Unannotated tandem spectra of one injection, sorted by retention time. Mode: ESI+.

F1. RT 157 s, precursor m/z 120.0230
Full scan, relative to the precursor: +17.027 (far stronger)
Tall (over 50%): [44.0496, 58.0662, 65.0418, 93.0297, 102.0918, 114.0678]
Medium (10 to 50%): [42.0352, 43.0195, 56.0514, 57.0353, 66.0225, 68.0336, 77.0448, 86.0716]

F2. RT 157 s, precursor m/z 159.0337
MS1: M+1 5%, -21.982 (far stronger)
Tall (over 50%): [110.0393, 119.0395, 137.0509]
Medium (10 to 50%): [55.0302, 82.0440, 92.0267, 94.0423]
Short (up to 10%): [65.0180, 67.0323, 120.0259]

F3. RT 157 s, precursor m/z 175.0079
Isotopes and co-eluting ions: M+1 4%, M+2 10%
Tall (over 50%): [130.0677, 132.0514]
Medium (10 to 50%): [104.0522, 157.0838, 158.0682]
Short (up to 10%): [44.0496, 48.0309, 59.0502, 70.0656, 77.0435, 93.0474, 98.9833, 103.0597, 110.8457]

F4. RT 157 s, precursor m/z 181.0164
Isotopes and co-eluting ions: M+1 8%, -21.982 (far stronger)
Tall (over 50%): [98.9777]
Short (up to 10%): [40.9660, 43.0582, 45.0448, 54.9844, 69.0447, 71.9568, 82.0568, 84.0483, 88.0173, 94.0655, 95.9160, 107.0757, 108.0464]

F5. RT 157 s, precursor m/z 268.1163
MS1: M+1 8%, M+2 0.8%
Tall (over 50%): [136.0672]

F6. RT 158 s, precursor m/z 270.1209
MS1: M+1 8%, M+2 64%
Tall (over 50%): [136.0656]
Short (up to 10%): [119.0379, 137.0674, 138.0680]

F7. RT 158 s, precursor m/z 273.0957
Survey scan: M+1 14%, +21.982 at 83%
Tall (over 50%): [137.0509]

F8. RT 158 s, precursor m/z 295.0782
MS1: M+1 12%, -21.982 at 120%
Tall (over 50%): [137.0493, 159.0326]

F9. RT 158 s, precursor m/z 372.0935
Tall (over 50%): [85.0304, 136.0672]
Medium (10 to 50%): [60.0839, 159.0308]
Short (up to 10%): [144.1055, 191.0214, 211.2105, 313.2461, 372.0930]

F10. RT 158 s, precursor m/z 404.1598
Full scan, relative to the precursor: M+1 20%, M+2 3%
Tall (over 50%): [136.0672]
Medium (10 to 50%): [268.1142]

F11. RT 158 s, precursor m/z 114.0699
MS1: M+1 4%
Tall (over 50%): [44.0524]
Medium (10 to 50%): [43.0314]
Short (up to 10%): [114.0692]

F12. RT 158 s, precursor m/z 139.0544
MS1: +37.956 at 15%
Tall (over 50%): [112.0430, 119.0379, 139.0506]
Medium (10 to 50%): [44.0524, 55.0313, 67.0323, 82.0427, 83.0438, 84.0522, 94.0423, 95.0426, 111.0426, 121.0442, 122.0265]

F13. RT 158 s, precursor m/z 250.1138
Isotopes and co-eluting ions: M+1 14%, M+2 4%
Tall (over 50%): [114.0707]
Short (up to 10%): [44.0506, 86.0729]

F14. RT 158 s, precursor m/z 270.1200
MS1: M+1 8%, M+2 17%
Tall (over 50%): [114.0692, 136.0655]
Medium (10 to 50%): [137.0674, 138.0729]
Short (up to 10%): [86.0729]

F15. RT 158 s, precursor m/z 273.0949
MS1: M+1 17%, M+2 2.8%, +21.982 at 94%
Tall (over 50%): [137.0509]

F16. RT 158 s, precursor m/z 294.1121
Tall (over 50%): [137.0509]
Short (up to 10%): [136.0623]

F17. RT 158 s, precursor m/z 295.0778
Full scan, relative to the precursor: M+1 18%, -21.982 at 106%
Tall (over 50%): [159.0325]

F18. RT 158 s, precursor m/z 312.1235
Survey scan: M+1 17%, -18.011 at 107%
Tall (over 50%): [136.0639, 159.0343]
Short (up to 10%): [101.0436, 137.0641, 141.0413, 175.0074, 175.9997]

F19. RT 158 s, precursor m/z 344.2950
Tall (over 50%): [85.0303]
Medium (10 to 50%): [344.2925]
Short (up to 10%): [45.0335, 57.0342, 60.0872, 67.0622, 71.0856, 73.9421, 86.0363, 98.9875, 136.0655, 183.1787, 285.2186, 327.0833]

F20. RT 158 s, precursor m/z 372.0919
Tall (over 50%): [85.0303]
Medium (10 to 50%): [60.0806, 136.0672]
Short (up to 10%): [144.1054, 211.2145, 313.2609]

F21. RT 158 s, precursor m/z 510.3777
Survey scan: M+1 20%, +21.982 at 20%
Tall (over 50%): [85.0303, 184.0795]
Medium (10 to 50%): [136.0672, 211.2145, 313.2534, 372.3260]
Short (up to 10%): [57.0703, 60.0872, 64.0358, 104.1095, 105.0941, 125.0050, 137.0591, 374.0935]

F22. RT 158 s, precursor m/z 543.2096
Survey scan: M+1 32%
Tall (over 50%): [136.0672, 408.1467]
Medium (10 to 50%): [390.1418]
Short (up to 10%): [86.1002, 184.0757, 276.0980, 294.1162, 360.1244, 369.0089, 407.1479, 510.4169, 543.2050]

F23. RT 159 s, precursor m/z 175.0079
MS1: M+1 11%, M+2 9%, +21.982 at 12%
Tall (over 50%): [130.0708]
Medium (10 to 50%): [132.0481]
Short (up to 10%): [60.0447, 61.0299, 70.0573, 78.9237, 82.0657, 85.9308, 104.0622, 104.9803, 133.0610, 149.0429, 157.0802, 158.0646]

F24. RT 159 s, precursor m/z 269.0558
Tall (over 50%): [136.0655, 137.0690]

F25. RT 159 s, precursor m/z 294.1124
Tall (over 50%): [136.0655, 137.0690]
Short (up to 10%): [57.0331, 113.0449]

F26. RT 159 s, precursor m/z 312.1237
Tall (over 50%): [136.0672]
Short (up to 10%): [69.0365, 71.0146, 99.0280, 119.0379, 129.0407, 137.0690, 141.0396, 149.0257, 159.0520, 176.0053, 185.0953, 204.0019, 210.9818]

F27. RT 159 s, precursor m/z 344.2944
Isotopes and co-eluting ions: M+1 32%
Tall (over 50%): [85.0303]
Short (up to 10%): [57.0374, 60.0806, 95.0905, 98.9875, 136.0704, 144.1054, 271.7878, 285.2186, 327.0884]

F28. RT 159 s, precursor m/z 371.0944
Tall (over 50%): [136.0639]
Medium (10 to 50%): [85.0291, 86.0337, 109.0699, 111.0470, 129.0614, 159.0379, 164.0175, 190.0262, 192.0055, 196.9856, 235.0196, 267.0176, 344.2820]

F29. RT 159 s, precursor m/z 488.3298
Tall (over 50%): [429.2555]
Medium (10 to 50%): [86.0989, 136.0672, 235.0606, 433.3650, 445.2859, 488.3277]
Short (up to 10%): [63.0188, 101.9016, 114.0722, 114.8978, 120.0490, 127.8731, 192.9609]

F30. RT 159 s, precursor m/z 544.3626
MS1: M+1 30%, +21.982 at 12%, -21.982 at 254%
Tall (over 50%): [184.0795]
Medium (10 to 50%): [86.1002, 136.0623, 146.9860, 339.3013, 485.2827, 544.3586]
Short (up to 10%): [104.1124, 137.0707, 408.1552, 409.1467, 526.3577]

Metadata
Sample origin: Homo sapiens
Instrument: ABI Sciex 6600 TripleTOF
Study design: Untargeted metabolomics of MCF-7 breast cancer cells comparing control cells with YEATS4 knockdown cells. The study tests how this histone crotonylation reader affects fatty acid metabolism. Pooled QC samples were also run.
Run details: material: breast cancer cells; genotype: YEATS6 knockdown; strain: MCF-7; chromatography: Reversed phase; ACQUITY UPLC BEH Amide (100 x 2.1mm,1.7um); sample source: MCF-7 cell
Dataset: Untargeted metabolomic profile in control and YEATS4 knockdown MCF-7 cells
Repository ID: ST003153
